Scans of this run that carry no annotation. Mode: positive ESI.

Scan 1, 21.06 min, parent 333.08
BEGIN PEAKS
(153.1639 4),
(193.0269 8),
(221.0677 8),
(226.1562 5),
(269.0079 5),
(271.1158 11),
(271.9916 6),
(273.1980 4),
(277.1461 8),
(287.1039 29),
(287.8082 4),
(289.2117 11),
(290.2815 4),
(297.0321 11),
(305.2188 13),
(314.2140 7),
(315.0518 100),
(316.1360 7)
END PEAKS

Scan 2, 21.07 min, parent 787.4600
BEGIN PEAKS
(290.9179 6),
(414.8788 2),
(471.0298 4),
(479.0869 4),
(493.4665 8),
(539.2371 12),
(575.1992 5),
(635.2759 3),
(659.4578 12),
(677.4534 5),
(689.3662 7),
(699.1207 5),
(705.5331 7),
(707.0025 8),
(723.3914 9),
(725.6182 16),
(731.0733 9),
(733.1738 6),
(733.8057 3),
(741.2809 8),
(741.9964 5),
(743.4031 5),
(751.3067 14),
(769.1848 100),
(769.9155 14)
END PEAKS

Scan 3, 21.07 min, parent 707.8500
BEGIN PEAKS
(334.0102 22),
(390.2817 11),
(398.2012 27),
(445.2543 12),
(451.2513 13),
(481.2137 14),
(493.4856 12),
(509.1596 11),
(523.2791 44),
(535.5419 33),
(538.6821 22),
(544.0561 17),
(561.4952 23),
(565.5025 11),
(568.4860 14),
(576.0944 14),
(581.2841 16),
(591.1699 11),
(596.4078 25),
(626.4000 39),
(628.0932 18),
(629.8660 22),
(643.3852 37),
(645.2946 35),
(646.6225 56),
(662.3298 11),
(663.2736 68),
(664.1685 42),
(671.3473 25),
(672.4573 22),
(676.2012 20),
(679.5296 20),
(689.1804 100),
(690.1741 70),
(690.8330 11),
(691.3647 20)
END PEAKS

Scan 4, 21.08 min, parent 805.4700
BEGIN PEAKS
(411.1165 3),
(412.8145 9),
(433.2367 7),
(434.7268 9),
(445.3555 4),
(449.4869 5),
(475.4537 3),
(507.1340 3),
(589.4549 4),
(595.2191 16),
(679.2983 3),
(681.8486 10),
(684.5852 14),
(687.2263 13),
(700.0898 9),
(707.1302 21),
(714.7182 4),
(725.0031 9),
(747.5261 4),
(759.0937 9),
(760.2832 6),
(761.2305 11),
(766.8729 3),
(769.3799 2),
(787.1959 100),
(796.6345 13)
END PEAKS

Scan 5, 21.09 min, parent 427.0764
BEGIN PEAKS
(128.9138 5),
(251.0774 2),
(254.1140 3),
(268.9568 11),
(281.1258 3),
(283.0258 3),
(284.3060 5),
(286.8544 2),
(299.0350 11),
(300.0071 5),
(305.3577 3),
(340.1123 3),
(342.8355 3),
(347.1103 3),
(352.1166 2),
(359.0687 4),
(363.1387 4),
(365.1106 7),
(367.0086 7),
(368.2036 2),
(369.3560 4),
(370.9362 3),
(379.9846 4),
(381.0333 12),
(381.7724 2),
(383.2190 5),
(391.1669 8),
(397.2661 2),
(397.9973 3),
(399.3483 4),
(408.2168 43),
(409.0807 100)
END PEAKS

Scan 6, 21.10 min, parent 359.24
BEGIN PEAKS
(111.0787 2),
(168.0700 2),
(188.2026 4),
(199.2145 2),
(231.1191 5),
(233.2535 3),
(241.2996 3),
(246.0865 2),
(256.2282 2),
(259.1278 3),
(261.0379 4),
(269.9265 3),
(271.0144 3),
(285.1036 3),
(289.0359 3),
(295.2299 2),
(297.2037 5),
(298.1219 5),
(299.1837 13),
(300.1789 6),
(313.1393 33),
(314.1961 12),
(314.9399 8),
(316.3162 2),
(317.3852 2),
(323.0729 8),
(327.3113 4),
(332.1560 4),
(340.2328 3),
(341.1344 100),
(341.7520 5),
(342.3011 11),
(343.0557 3),
(344.9364 2)
END PEAKS

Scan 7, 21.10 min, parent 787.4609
BEGIN PEAKS
(308.1718 10),
(312.1285 2),
(323.2642 11),
(328.1381 4),
(429.2110 16),
(454.0535 4),
(456.1659 8),
(462.8920 15),
(485.1670 16),
(508.4485 8),
(540.1683 16),
(548.5531 15),
(580.5259 7),
(607.2840 6),
(632.2480 27),
(643.2020 3),
(652.3861 3),
(657.2835 3),
(661.4449 5),
(678.2177 5),
(680.8452 7),
(706.5397 4),
(731.3969 10),
(735.2684 21),
(744.6403 21),
(752.1709 23),
(769.4399 18),
(770.2115 100),
(770.7183 24)
END PEAKS

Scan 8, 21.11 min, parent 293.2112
BEGIN PEAKS
(177.1669 4),
(194.9919 5),
(200.9440 4),
(205.1619 2),
(207.2562 3),
(214.9768 2),
(217.2577 3),
(219.1498 12),
(220.2195 10),
(222.9886 4),
(232.9277 5),
(235.0599 3),
(237.1091 5),
(247.1535 9),
(248.1133 3),
(249.1454 6),
(251.0725 4),
(252.0763 2),
(257.0580 9),
(265.1880 7),
(275.1545 100),
(275.8024 3),
(276.3277 5)
END PEAKS

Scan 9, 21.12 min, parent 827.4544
BEGIN PEAKS
(721.4521 7),
(723.2476 45),
(781.2597 4),
(791.4499 27),
(792.4362 2),
(809.3729 100),
(810.4561 10)
END PEAKS

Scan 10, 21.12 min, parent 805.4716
BEGIN PEAKS
(311.1539 27),
(330.3087 41),
(390.1985 20),
(402.2359 36),
(412.9209 31),
(420.3082 33),
(430.2261 37),
(468.1216 34),
(471.1577 25),
(528.2056 21),
(582.7963 15),
(587.3691 28),
(624.3078 13),
(632.2012 11),
(646.2789 27),
(652.2109 21),
(672.3198 26),
(676.8273 44),
(677.8939 34),
(720.5000 7),
(726.2812 24),
(742.6638 30),
(762.4010 53),
(763.2520 28),
(777.9132 45),
(787.8993 100),
(788.6713 85)
END PEAKS

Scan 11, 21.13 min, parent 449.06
BEGIN PEAKS
(251.2509 3),
(277.3449 3),
(285.2046 10),
(288.3394 5),
(290.8619 4),
(303.2061 4),
(309.0005 3),
(320.2124 4),
(320.8859 6),
(322.1937 3),
(335.1501 9),
(337.1299 4),
(353.2222 4),
(367.1966 4),
(371.1683 8),
(385.0613 11),
(386.4126 5),
(387.1422 8),
(389.2430 7),
(391.4724 4),
(395.0267 16),
(401.0854 5),
(402.1523 7),
(402.9886 39),
(404.1942 11),
(404.9315 7),
(405.4849 8),
(412.1772 13),
(413.1563 16),
(416.9824 12),
(418.0028 5),
(420.0411 7),
(420.7783 6),
(430.1678 79),
(431.1111 100),
(432.0980 12)
END PEAKS

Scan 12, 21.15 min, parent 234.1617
BEGIN PEAKS
(80.8876 6),
(82.9268 4),
(92.9698 4),
(94.9644 4),
(96.8946 4),
(99.9928 3),
(106.9432 10),
(110.8860 4),
(114.0339 6),
(121.0270 6),
(123.1093 3),
(124.9350 4),
(127.9829 5),
(134.9704 2),
(139.1291 4),
(142.1157 3),
(163.1079 100),
(173.9787 3),
(181.0594 66),
(188.1073 3),
(189.1764 3),
(192.1331 4),
(198.1341 93),
(206.0588 4),
(216.0061 15),
(216.9730 3)
END PEAKS

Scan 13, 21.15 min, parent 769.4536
BEGIN PEAKS
(249.2900 7),
(339.3329 6),
(399.0521 4),
(402.2078 4),
(419.3271 24),
(476.9475 4),
(503.0823 13),
(511.4566 9),
(519.4486 3),
(534.5171 10),
(569.4667 5),
(573.3011 14),
(583.2048 7),
(593.3032 11),
(594.1556 9),
(631.0409 25),
(640.1115 43),
(641.3536 20),
(643.7731 5),
(649.1256 4),
(680.3495 10),
(687.2302 8),
(696.1454 19),
(697.3877 4),
(707.2307 21),
(708.2100 22),
(711.1226 7),
(716.0710 29),
(722.8180 12),
(725.3172 10),
(732.7196 3),
(733.4977 9),
(751.0773 100),
(751.7500 3),
(753.0709 16)
END PEAKS

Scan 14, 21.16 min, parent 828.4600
BEGIN PEAKS
(498.2207 2),
(511.1398 3),
(609.5139 2),
(637.8364 2),
(667.4309 2),
(706.0593 2),
(722.3493 2),
(723.2855 11),
(724.4106 56),
(766.5713 9),
(774.6971 2),
(775.2672 2),
(781.4750 3),
(782.3066 8),
(785.0556 2),
(792.3624 31),
(810.4176 100),
(811.3677 4)
END PEAKS

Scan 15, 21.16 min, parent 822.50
BEGIN PEAKS
(244.2016 28),
(310.1633 44),
(335.2078 9),
(410.9836 25),
(418.3347 17),
(500.3018 10),
(523.2180 60),
(531.0104 38),
(536.1266 42),
(555.0366 11),
(597.0476 7),
(678.7982 10),
(701.2169 51),
(727.5332 81),
(729.3705 27),
(740.5834 5),
(743.8467 29),
(760.0788 39),
(761.1395 31),
(776.8334 4),
(778.4100 26),
(780.4399 10),
(786.4465 20),
(795.1143 11),
(804.3574 100),
(805.4546 14)
END PEAKS

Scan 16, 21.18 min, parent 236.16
BEGIN PEAKS
(80.9430 8),
(82.9811 8),
(84.9061 2),
(92.9326 2),
(94.9964 5),
(97.0369 8),
(100.0183 5),
(106.9530 13),
(109.0604 5),
(111.0148 7),
(113.8829 8),
(120.9399 6),
(123.0733 7),
(125.0299 5),
(127.9694 5),
(135.0215 6),
(139.1690 5),
(142.0920 5),
(163.0230 98),
(165.0415 2),
(176.1515 4),
(179.1790 2),
(180.0454 4),
(181.0732 75),
(190.2066 2),
(194.0507 4),
(198.1418 100),
(200.1759 3),
(208.1169 4),
(217.9975 24),
(219.0472 7),
(221.1577 3)
END PEAKS

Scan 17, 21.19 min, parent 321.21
BEGIN PEAKS
(215.1525 4),
(237.0495 3),
(243.1129 2),
(249.2697 3),
(257.0551 3),
(259.2931 4),
(261.2327 3),
(267.2977 2),
(275.1722 18),
(277.2939 3),
(278.9968 3),
(285.0948 14),
(289.0475 3),
(303.1055 100),
(304.0968 7)
END PEAKS

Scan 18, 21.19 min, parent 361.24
BEGIN PEAKS
(163.0849 3),
(173.0330 3),
(181.0164 4),
(186.9882 4),
(197.1618 5),
(201.2375 4),
(213.2410 3),
(215.1307 4),
(223.1313 3),
(227.2281 4),
(233.1936 3),
(234.1557 4),
(241.2184 7),
(249.1955 3),
(251.3054 3),
(255.3082 6),
(259.1782 3),
(265.2117 5),
(273.3123 4),
(283.1854 32),
(286.9023 4),
(300.1420 4),
(301.2703 19),
(303.0488 7),
(307.2230 3),
(315.2333 14),
(316.3180 8),
(318.1235 8),
(325.1720 17),
(326.2845 3),
(329.0722 4),
(333.1636 6),
(341.7554 3),
(342.3039 10),
(343.1048 100),
(344.0758 18)
END PEAKS

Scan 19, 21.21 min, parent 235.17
BEGIN PEAKS
(80.9434 3),
(82.0227 5),
(94.8852 3),
(97.1204 3),
(106.9370 3),
(108.0121 8),
(108.9021 4),
(109.9776 3),
(110.9762 4),
(111.9618 4),
(113.9921 4),
(115.1145 7),
(122.0637 6),
(122.9829 3),
(124.1527 5),
(126.0740 3),
(128.1332 6),
(129.1079 5),
(136.0969 4),
(143.0288 3),
(151.0211 3),
(157.0944 3),
(161.1052 3),
(162.9555 7),
(164.0443 99),
(175.1147 3),
(179.0474 24),
(181.1448 4),
(182.1119 81),
(189.1769 8),
(190.0905 4),
(194.0127 4),
(199.1311 100),
(207.0996 3),
(217.0651 41),
(217.9194 3)
END PEAKS

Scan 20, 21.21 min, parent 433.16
BEGIN PEAKS
(179.0509 6),
(211.2363 4),
(229.1513 3),
(247.1192 3),
(257.2877 3),
(269.1011 8),
(270.1765 9),
(287.1472 20),
(305.2711 11),
(306.1972 6),
(307.1717 3),
(326.1075 4),
(333.2183 7),
(335.0853 5),
(342.9807 5),
(351.0114 4),
(358.2385 6),
(359.2081 6),
(361.2765 3),
(369.0819 7),
(370.1111 3),
(372.9710 8),
(375.2183 5),
(379.2151 8),
(387.1523 23),
(388.1692 5),
(389.0924 11),
(394.1013 4),
(395.8618 3),
(396.4623 6),
(397.0987 26),
(401.1331 11),
(401.9008 3),
(414.1905 31),
(415.0714 100),
(416.1808 15)
END PEAKS

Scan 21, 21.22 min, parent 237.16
BEGIN PEAKS
(80.9158 5),
(82.0188 3),
(82.9337 3),
(96.1159 3),
(97.0395 3),
(107.0926 6),
(108.9960 4),
(109.9560 5),
(111.1452 3),
(112.0012 4),
(114.1445 4),
(121.0185 5),
(121.9804 6),
(124.1124 3),
(129.1160 4),
(134.1270 3),
(137.0256 3),
(163.0070 11),
(164.1266 98),
(173.1581 3),
(177.0674 9),
(178.0632 5),
(179.0930 3),
(181.0596 6),
(182.0490 64),
(191.1252 14),
(192.1194 3),
(193.1781 4),
(193.9623 3),
(195.0905 15),
(199.1519 100),
(201.1336 8),
(205.0392 7),
(209.0669 12),
(219.0824 79),
(220.2552 3)
END PEAKS

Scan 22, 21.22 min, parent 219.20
BEGIN PEAKS
(88.8782 44),
(100.9226 3),
(106.9641 8),
(121.1293 3),
(132.9843 4),
(145.0183 100),
(147.1565 3),
(148.9763 2),
(157.0271 4),
(158.9794 3),
(160.0214 4),
(161.0869 4),
(163.0382 43),
(169.0970 3),
(173.0005 11),
(173.9762 5),
(175.1156 8),
(176.0484 3),
(177.1167 13),
(178.1330 7),
(185.1285 2),
(187.1352 4),
(190.1915 2),
(191.1951 15),
(197.8770 4),
(200.9784 28),
(202.0588 14),
(203.0861 43),
(204.1737 2)
END PEAKS

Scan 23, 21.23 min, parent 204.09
BEGIN PEAKS
(83.9652 3),
(122.0642 2),
(125.9348 65),
(127.0388 3),
(137.9081 15),
(144.0394 2),
(156.0646 2),
(158.0612 2),
(158.9600 2),
(161.9934 4),
(163.0410 2),
(167.9012 42),
(175.0651 2),
(176.1556 8),
(185.9710 100),
(187.1748 5)
END PEAKS

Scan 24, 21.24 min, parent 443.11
BEGIN PEAKS
(159.1204 3),
(206.0701 4),
(207.2507 3),
(211.1085 4),
(236.1064 6),
(237.2204 4),
(251.1543 3),
(255.0692 10),
(256.1260 4),
(273.1006 4),
(297.0624 10),
(301.1228 4),
(315.1274 25),
(316.1430 21),
(337.9434 9),
(355.2522 5),
(359.4139 3),
(363.2898 8),
(379.2482 13),
(381.2574 5),
(382.2424 5),
(382.9218 4),
(384.1851 4),
(388.9658 7),
(395.2931 3),
(397.2404 19),
(398.1958 18),
(399.3863 15),
(400.2115 5),
(407.2312 14),
(412.3125 7),
(413.2683 6),
(415.2222 8),
(424.2226 67),
(425.1128 100),
(425.9306 8)
END PEAKS

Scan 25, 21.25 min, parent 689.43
BEGIN PEAKS
(339.0700 7),
(375.2499 8),
(391.2104 6),
(398.6743 10),
(423.3336 12),
(431.2767 7),
(433.1682 8),
(452.2114 17),
(464.0705 14),
(466.0009 7),
(477.2336 20),
(498.5573 10),
(501.0446 4),
(523.3259 6),
(561.3275 24),
(562.1929 4),
(590.0154 14),
(601.0262 4),
(603.6246 7),
(605.1152 5),
(606.7235 16),
(607.4488 6),
(609.4703 11),
(613.1011 9),
(616.1580 13),
(629.6483 8),
(635.5324 7),
(645.1049 13),
(645.6171 8),
(646.2929 8),
(648.1910 27),
(652.9520 18),
(654.3596 6),
(670.5186 15),
(671.2180 100),
(672.3351 22)
END PEAKS

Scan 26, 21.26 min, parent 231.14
BEGIN PEAKS
(133.0597 19),
(171.1172 23),
(173.1512 2),
(174.9974 100),
(185.1087 10),
(187.0608 3),
(189.1183 8),
(190.1084 2),
(203.1859 5),
(210.0434 2),
(213.1272 65),
(214.2292 3)
END PEAKS

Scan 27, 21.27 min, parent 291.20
BEGIN PEAKS
(145.0609 2),
(191.0679 100),
(197.1167 2),
(201.0142 2),
(216.9788 2),
(231.0135 6),
(232.1013 2),
(233.0096 11),
(235.0616 2),
(245.0815 10),
(246.1344 3),
(247.1926 3),
(249.1606 5),
(255.1564 3),
(259.1471 3),
(263.1682 6),
(273.1264 61),
(274.2126 5)
END PEAKS

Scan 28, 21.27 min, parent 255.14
BEGIN PEAKS
(90.9866 2),
(104.9340 14),
(149.1661 3),
(199.0587 15),
(209.2028 12),
(227.1081 100),
(237.0619 43)
END PEAKS

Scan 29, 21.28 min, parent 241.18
BEGIN PEAKS
(108.9898 3),
(133.1065 3),
(144.8780 2),
(151.0965 7),
(152.9545 2),
(157.1095 3),
(159.0983 3),
(163.0520 3),
(172.2238 3),
(179.1682 2),
(181.0970 9),
(182.0472 4),
(184.0522 3),
(185.1914 15),
(192.8793 3),
(195.0365 9),
(196.1612 4),
(197.0377 3),
(198.0237 5),
(199.1979 8),
(199.9127 4),
(205.2173 10),
(209.1733 3),
(213.2666 8),
(223.0075 100),
(224.1895 13),
(225.9064 2)
END PEAKS

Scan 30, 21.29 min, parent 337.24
BEGIN PEAKS
(147.1132 3),
(175.0864 2),
(221.1909 3),
(242.1420 2),
(249.0313 3),
(259.2617 5),
(273.2265 6),
(275.1823 4),
(277.0836 5),
(278.1481 4),
(279.1475 3),
(289.1082 3),
(291.1539 18),
(292.1211 3),
(293.1624 8),
(295.1538 5),
(301.1064 16),
(305.1212 9),
(307.8501 2),
(309.2171 3),
(309.9418 3),
(318.9939 100),
(319.8848 17),
(322.1100 3)
END PEAKS

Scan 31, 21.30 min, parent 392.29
BEGIN PEAKS
(149.0975 34),
(149.9310 36),
(166.9869 7),
(191.8846 5),
(194.9817 7),
(205.1490 7),
(209.1401 5),
(210.0419 6),
(253.9919 5),
(261.8993 7),
(274.1081 7),
(278.0957 9),
(278.9851 12),
(279.9219 12),
(300.9716 6),
(307.3143 4),
(312.2234 4),
(318.2101 4),
(328.1488 11),
(329.2476 4),
(330.0687 5),
(332.2166 12),
(332.9214 5),
(334.1144 11),
(335.3199 4),
(339.2455 5),
(346.1030 12),
(346.9154 6),
(348.1559 17),
(348.9597 8),
(351.1685 4),
(356.2170 13),
(357.1507 8),
(374.1504 100),
(375.0315 53),
(378.1546 7)
END PEAKS

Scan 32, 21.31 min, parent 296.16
BEGIN PEAKS
(121.1306 3),
(149.0960 2),
(181.1672 2),
(182.0568 2),
(196.0408 8),
(200.9915 3),
(210.0744 7),
(212.0800 2),
(218.0704 3),
(223.1503 3),
(225.1051 3),
(226.2541 4),
(232.0572 4),
(234.2394 3),
(235.0324 3),
(236.0219 18),
(237.0428 3),
(237.9787 3),
(238.8556 2),
(249.8932 6),
(251.0537 6),
(252.0053 7),
(254.0486 8),
(255.1700 7),
(260.2062 5),
(268.1328 9),
(277.0969 6),
(278.0966 100),
(279.0327 23),
(281.0275 3)
END PEAKS

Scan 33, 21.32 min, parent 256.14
BEGIN PEAKS
(91.0962 3),
(104.8834 14),
(105.9214 4),
(149.0116 2),
(150.9980 2),
(197.0232 3),
(199.1215 11),
(200.0250 22),
(209.2099 3),
(210.0835 13),
(212.2307 2),
(213.0483 2),
(215.1287 2),
(227.1192 64),
(228.1422 100),
(237.1042 19),
(238.0203 51),
(239.1496 3),
(241.1065 7),
(256.1426 7)
END PEAKS

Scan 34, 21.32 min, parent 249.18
BEGIN PEAKS
(133.0513 4),
(147.1526 4),
(161.0782 6),
(163.0099 6),
(165.0368 3),
(173.2104 7),
(177.0506 2),
(179.0930 3),
(189.1234 17),
(191.1127 4),
(193.1394 5),
(203.1059 15),
(203.8411 3),
(205.2086 2),
(207.0478 21),
(208.0714 2),
(213.0877 71),
(221.1319 13),
(231.1169 100),
(231.9916 13),
(234.2339 3)
END PEAKS

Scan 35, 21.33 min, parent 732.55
BEGIN PEAKS
(233.2875 9),
(307.1724 10),
(358.1109 7),
(372.1180 16),
(375.0309 9),
(402.2463 19),
(416.2056 6),
(418.1987 10),
(427.2486 35),
(435.3634 9),
(436.0739 23),
(437.2004 5),
(438.2015 9),
(461.1161 16),
(496.4263 15),
(531.5584 13),
(532.9896 13),
(541.0389 10),
(547.2335 12),
(553.1610 12),
(584.2111 10),
(595.8011 32),
(605.1993 31),
(630.1125 5),
(650.9492 67),
(668.1671 16),
(669.3716 5),
(670.3410 17),
(675.1808 15),
(678.2455 13),
(688.5927 39),
(689.3810 10),
(696.0730 26),
(696.7287 29),
(714.2822 100),
(715.0850 8)
END PEAKS

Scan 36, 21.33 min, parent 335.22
BEGIN PEAKS
(163.0742 5),
(167.1949 4),
(189.1537 4),
(191.1662 2),
(198.9683 2),
(207.1039 3),
(208.2444 3),
(247.0543 2),
(249.1453 3),
(257.2740 3),
(260.9768 3),
(271.1193 3),
(273.2039 4),
(275.2456 3),
(277.1198 4),
(279.1967 5),
(279.9807 2),
(285.1450 3),
(287.0772 3),
(289.1491 18),
(290.2614 3),
(291.0587 6),
(293.1407 3),
(294.0430 2),
(299.0930 15),
(305.2066 2),
(307.1749 8),
(317.1706 100),
(318.2681 9)
END PEAKS

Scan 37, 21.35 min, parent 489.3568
BEGIN PEAKS
(207.7992 3),
(247.1116 2),
(262.2682 3),
(303.1698 2),
(313.1420 3),
(321.1098 3),
(333.0893 2),
(361.2484 7),
(363.1686 2),
(373.1456 2),
(379.2326 4),
(391.2815 3),
(392.2052 4),
(401.2293 2),
(407.9532 3),
(425.2019 6),
(427.1294 5),
(429.1554 8),
(431.0266 4),
(434.0154 2),
(435.3318 3),
(441.3770 5),
(443.1140 15),
(444.2086 4),
(445.2137 10),
(446.4762 3),
(453.2260 35),
(456.9331 5),
(462.1614 3),
(468.6914 5),
(471.0936 100),
(472.0923 29),
(480.7798 3)
END PEAKS

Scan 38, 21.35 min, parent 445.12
BEGIN PEAKS
(137.9340 3),
(274.3131 2),
(300.1472 16),
(317.3026 3),
(318.1811 100),
(381.1775 3),
(399.2617 6),
(400.3636 4),
(401.2279 5),
(409.1197 9),
(412.9791 3),
(426.2581 17),
(427.0887 28),
(428.2507 3)
END PEAKS

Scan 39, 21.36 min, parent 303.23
BEGIN PEAKS
(147.0474 2),
(159.1609 2),
(163.0846 4),
(167.1154 2),
(173.2247 2),
(175.1442 2),
(183.0290 3),
(187.0518 3),
(188.9553 2),
(191.0343 3),
(201.2590 3),
(203.2375 5),
(207.2162 2),
(215.2534 3),
(217.1106 5),
(229.2413 3),
(231.0528 6),
(235.1018 3),
(241.2164 6),
(242.1236 4),
(243.1876 13),
(244.1631 2),
(245.1303 2),
(247.1696 7),
(255.1461 2),
(255.8467 2),
(257.1454 23),
(258.1225 3),
(259.1074 3),
(259.9490 2),
(261.1744 12),
(267.0977 10),
(271.0656 6),
(275.2505 4),
(285.0803 100),
(286.1266 15)
END PEAKS

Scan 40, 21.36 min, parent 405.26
BEGIN PEAKS
(179.2213 4),
(277.2637 2),
(289.1313 2),
(300.1048 2),
(317.3143 2),
(325.1938 3),
(326.7786 4),
(341.2031 3),
(343.3127 5),
(345.1776 6),
(347.2007 5),
(359.1039 12),
(360.3036 5),
(361.0592 4),
(361.7542 2),
(369.1828 22),
(373.1385 3),
(386.2551 3),
(387.1153 100),
(388.2332 8)
END PEAKS

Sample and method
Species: Ircinia campana
Instrument: 7T LTQ FT Ultra, Thermo Fisher Scientific
Study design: Dissolved organic matter in reef seawater was profiled to test how sponge metabolism changes its composition. Seawater entering (inhalant) and exiting (exhalent) two Caribbean sponge species was compared with off reef seawater.
Sample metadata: material: seawater dissolved organic matter extract; setting: near-shore hard bottom reef; treatment: inhalant reef water; method: reverse phase LC, positive ESI, FT-ICR
Title: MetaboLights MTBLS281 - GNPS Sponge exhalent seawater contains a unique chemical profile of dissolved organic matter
